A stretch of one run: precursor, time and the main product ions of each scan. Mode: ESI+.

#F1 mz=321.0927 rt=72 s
ProductMz  RelativeIntensity
62.983  100
133.024  5
219.025  6
229.009  20
233.040  73
234.044  5
247.056  6

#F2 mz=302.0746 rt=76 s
ProductMz  RelativeIntensity
86.097  10
160.998  100
162.001  5
220.072  74
300.115  13

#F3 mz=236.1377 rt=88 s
ProductMz  RelativeIntensity
86.097  9
111.014  33
112.022  6
118.123  100
119.127  8
127.009  14
189.049  5
236.138  65

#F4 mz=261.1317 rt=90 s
ProductMz  RelativeIntensity
84.082  1
104.993  2
117.905  1
164.019  1
166.863  1
261.132  100

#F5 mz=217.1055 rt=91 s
ProductMz  RelativeIntensity
58.037  2
62.925  3
116.030  3
126.853  3
173.092  4
187.033  12
217.105  100

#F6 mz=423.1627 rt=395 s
ProductMz  RelativeIntensity
145.077  100
146.080  10
279.094  19

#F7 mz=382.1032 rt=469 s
ProductMz  RelativeIntensity
262.091  1
278.110  4
294.081  1
336.098  29
337.101  5
382.103  100

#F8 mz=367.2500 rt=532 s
ProductMz  RelativeIntensity
322.228  4
350.223  100
351.227  22
367.250  36

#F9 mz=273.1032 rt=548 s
ProductMz  RelativeIntensity
272.095  1
272.119  13
273.103  100

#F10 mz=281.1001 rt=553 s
ProductMz  RelativeIntensity
219.058  12
279.094  100
281.100  9

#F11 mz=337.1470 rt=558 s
ProductMz  RelativeIntensity
59.062  100
279.094  55
280.098  12
304.089  5

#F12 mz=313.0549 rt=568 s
ProductMz  RelativeIntensity
209.118  1
219.058  2
253.019  9
254.022  1
255.015  2
273.104  1
287.130  1
297.115  3
313.055  100

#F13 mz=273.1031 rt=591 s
ProductMz  RelativeIntensity
272.119  32
273.103  100

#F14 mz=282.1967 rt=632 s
ProductMz  RelativeIntensity
220.061  2
280.097  27
282.197  100

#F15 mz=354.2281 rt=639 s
ProductMz  RelativeIntensity
85.029  100
86.033  4
175.112  14
203.107  9
221.118  96
222.121  11
277.180  5

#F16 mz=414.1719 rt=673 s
ProductMz  RelativeIntensity
270.103  100
271.111  67
272.115  11
287.130  7
414.172  17

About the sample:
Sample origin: Homo sapiens
Acquired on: Q Exactive
Material: cultured cells
Dataset: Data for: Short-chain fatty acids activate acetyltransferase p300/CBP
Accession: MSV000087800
